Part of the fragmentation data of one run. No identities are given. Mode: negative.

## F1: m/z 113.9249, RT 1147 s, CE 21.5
{68.994, 999}
{69.998, 775}
{70.938, 117}
{97.930, 76}
{113.925, 676}

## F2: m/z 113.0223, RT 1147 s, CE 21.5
{68.994, 999}

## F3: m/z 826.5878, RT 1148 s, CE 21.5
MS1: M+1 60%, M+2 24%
{100.932, 162}
{115.919, 398}
{158.974, 999}

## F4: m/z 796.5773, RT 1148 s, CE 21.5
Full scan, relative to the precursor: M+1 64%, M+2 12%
{71.062, 97}
{100.932, 156}
{115.919, 414}
{158.974, 999}
{277.217, 160}
{339.327, 53}
{796.586, 74}

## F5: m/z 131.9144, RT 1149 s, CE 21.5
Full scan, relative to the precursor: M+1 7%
{70.897, 73}
{70.901, 75}
{99.924, 130}
{100.932, 50}
{115.919, 999}

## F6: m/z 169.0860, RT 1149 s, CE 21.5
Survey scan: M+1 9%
{71.049, 129}
{97.064, 91}
{125.059, 85}
{125.096, 999}
{169.086, 283}

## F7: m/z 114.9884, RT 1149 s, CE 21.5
{56.081, 51}
{68.994, 740}
{89.908, 50}
{97.930, 143}
{99.924, 999}
{113.060, 49}
{114.988, 59}

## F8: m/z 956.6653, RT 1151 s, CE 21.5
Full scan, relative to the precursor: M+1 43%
{68.994, 134}
{112.984, 999}

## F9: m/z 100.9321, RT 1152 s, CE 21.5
{96.100, 10}
{100.932, 999}

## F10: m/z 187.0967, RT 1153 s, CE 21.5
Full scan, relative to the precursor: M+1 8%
{113.924, 36}
{125.096, 423}
{142.897, 130}
{143.898, 112}
{158.892, 137}
{159.893, 224}
{187.097, 999}

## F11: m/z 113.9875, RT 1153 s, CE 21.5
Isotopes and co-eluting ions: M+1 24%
{68.994, 999}
{69.998, 916}
{97.930, 82}
{113.988, 210}

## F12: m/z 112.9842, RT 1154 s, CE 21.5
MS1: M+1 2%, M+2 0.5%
{68.994, 999}
{112.984, 93}

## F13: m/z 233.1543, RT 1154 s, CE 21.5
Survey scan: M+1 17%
{71.061, 75}
{83.049, 32}
{91.114, 13}
{142.865, 14}
{188.943, 21}
{200.940, 41}
{201.940, 53}
{208.247, 14}
{233.154, 999}

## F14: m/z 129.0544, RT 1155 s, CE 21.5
{50.650, 241}
{55.762, 230}
{71.207, 999}
{71.211, 487}
{85.028, 492}
{96.014, 264}
{129.055, 290}

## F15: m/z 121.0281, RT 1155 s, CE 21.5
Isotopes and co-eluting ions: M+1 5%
{57.041, 29}
{94.028, 34}
{121.028, 999}

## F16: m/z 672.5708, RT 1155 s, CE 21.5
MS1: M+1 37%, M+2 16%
{146.046, 797}
{177.937, 905}
{226.013, 925}
{255.232, 961}
{263.936, 851}
{325.249, 834}
{392.230, 999}
{482.187, 879}

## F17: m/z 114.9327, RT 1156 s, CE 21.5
{68.994, 468}
{97.930, 84}
{99.924, 524}
{114.933, 999}

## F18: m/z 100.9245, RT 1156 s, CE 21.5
{83.929, 26}
{100.925, 999}

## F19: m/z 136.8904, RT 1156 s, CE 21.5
{68.974, 314}
{68.978, 995}
{78.015, 46}
{93.033, 206}
{93.044, 139}
{136.890, 999}

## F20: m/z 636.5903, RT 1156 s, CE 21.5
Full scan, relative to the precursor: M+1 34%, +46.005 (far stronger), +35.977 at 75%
{253.217, 9}
{265.217, 97}
{314.269, 11}
{338.342, 16}
{339.327, 106}
{364.358, 13}
{380.354, 10}
{382.321, 8}
{382.369, 141}
{394.369, 187}
{600.572, 25}
{604.566, 25}
{618.584, 23}
{636.594, 999}

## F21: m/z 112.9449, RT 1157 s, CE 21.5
{68.994, 999}

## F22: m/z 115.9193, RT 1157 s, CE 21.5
{70.923, 18}
{99.924, 109}
{115.919, 999}

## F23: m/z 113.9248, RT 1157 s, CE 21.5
{59.049, 41}
{68.994, 999}
{69.998, 797}
{70.022, 233}
{97.930, 94}
{113.925, 778}

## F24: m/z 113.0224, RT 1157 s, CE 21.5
{68.994, 999}

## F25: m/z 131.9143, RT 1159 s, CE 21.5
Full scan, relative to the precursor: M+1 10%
{71.152, 86}
{99.924, 113}
{100.932, 57}
{115.919, 999}

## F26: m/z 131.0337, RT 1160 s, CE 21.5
{85.064, 165}
{87.043, 450}
{99.924, 433}
{113.925, 999}
{131.034, 231}

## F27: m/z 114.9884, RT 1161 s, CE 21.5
{68.994, 519}
{69.942, 176}
{69.946, 223}
{97.930, 131}
{99.924, 999}
{114.989, 57}

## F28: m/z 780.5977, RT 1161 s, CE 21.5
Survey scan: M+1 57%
{68.994, 100}
{112.984, 999}

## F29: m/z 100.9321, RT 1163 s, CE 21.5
{99.924, 346}
{100.925, 411}
{100.932, 999}
{100.944, 181}

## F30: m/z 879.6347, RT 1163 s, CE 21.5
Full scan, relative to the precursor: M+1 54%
{161.847, 210}
{246.046, 194}
{535.089, 195}
{843.672, 999}

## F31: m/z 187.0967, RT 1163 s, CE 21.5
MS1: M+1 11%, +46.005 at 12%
{57.023, 23}
{99.924, 58}
{113.925, 32}
{115.919, 26}
{125.096, 474}
{126.100, 34}
{142.897, 162}
{143.897, 153}
{158.892, 202}
{159.893, 290}
{187.097, 999}

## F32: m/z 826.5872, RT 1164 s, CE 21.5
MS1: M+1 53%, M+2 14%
{100.932, 152}
{115.919, 380}
{158.974, 999}

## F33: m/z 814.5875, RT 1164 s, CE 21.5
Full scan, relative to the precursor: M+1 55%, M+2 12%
{100.932, 167}
{115.919, 351}
{158.974, 999}

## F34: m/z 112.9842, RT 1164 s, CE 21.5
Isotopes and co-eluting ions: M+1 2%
{68.994, 999}
{112.984, 89}

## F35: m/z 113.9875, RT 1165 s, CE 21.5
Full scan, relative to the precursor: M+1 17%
{68.994, 999}
{69.998, 801}
{97.930, 86}
{113.987, 203}

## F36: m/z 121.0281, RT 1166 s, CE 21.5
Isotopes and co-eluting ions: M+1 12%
{53.043, 30}
{75.977, 32}
{92.012, 29}
{93.915, 33}
{121.028, 999}

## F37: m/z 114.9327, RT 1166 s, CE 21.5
{68.994, 376}
{97.930, 90}
{99.924, 550}
{114.933, 999}

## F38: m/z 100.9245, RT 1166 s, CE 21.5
{52.032, 21}
{100.925, 999}

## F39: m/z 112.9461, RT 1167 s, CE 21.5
{68.994, 999}

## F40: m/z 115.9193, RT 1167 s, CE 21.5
{70.533, 14}
{70.538, 13}
{99.924, 118}
{115.919, 999}

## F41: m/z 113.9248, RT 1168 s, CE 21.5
{68.994, 999}
{69.998, 838}
{97.930, 89}
{113.925, 701}

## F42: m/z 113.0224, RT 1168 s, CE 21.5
{68.994, 999}

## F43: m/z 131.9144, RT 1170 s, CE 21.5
{71.151, 118}
{99.924, 121}
{100.932, 54}
{115.919, 999}

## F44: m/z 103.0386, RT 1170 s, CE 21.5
{57.033, 999}
{59.049, 189}
{78.105, 109}
{100.924, 274}
{103.039, 228}

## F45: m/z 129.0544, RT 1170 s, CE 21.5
{85.028, 702}
{91.541, 275}
{97.262, 333}
{97.268, 999}
{99.925, 309}

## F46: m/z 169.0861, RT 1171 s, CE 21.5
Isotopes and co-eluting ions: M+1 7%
{77.888, 54}
{125.060, 79}
{125.096, 999}
{169.086, 275}

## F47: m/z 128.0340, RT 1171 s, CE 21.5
{70.632, 482}
{70.637, 999}
{93.258, 221}
{128.034, 796}

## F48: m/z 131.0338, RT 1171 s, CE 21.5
{85.065, 217}
{87.044, 770}
{99.924, 547}
{113.925, 999}
{124.041, 141}
{131.033, 190}

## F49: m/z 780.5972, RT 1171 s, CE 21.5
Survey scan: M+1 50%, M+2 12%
{68.994, 128}
{112.984, 999}

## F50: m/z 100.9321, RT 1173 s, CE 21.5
{57.033, 9}
{63.984, 8}
{70.993, 18}
{70.997, 35}
{94.132, 8}
{99.085, 8}
{100.932, 999}

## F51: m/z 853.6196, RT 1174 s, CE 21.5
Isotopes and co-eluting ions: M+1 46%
{176.801, 743}
{195.819, 796}
{277.214, 922}
{459.288, 706}
{521.604, 727}
{547.674, 946}
{853.623, 999}

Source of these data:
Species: Solanum lycopersicum
Acquired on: Thermo Q Exactive Plus Orbitrap
Run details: material: roots; extract: isopropanol/chloroform/methanol lipid extraction; method: C30 reversed phase, negative mode; treatment: control (no waterlogging); strain: Moneymaker; chromatography: Reversed phase; Thermo Accucore C30 (150 x 2.1mm,2.6um)
Project: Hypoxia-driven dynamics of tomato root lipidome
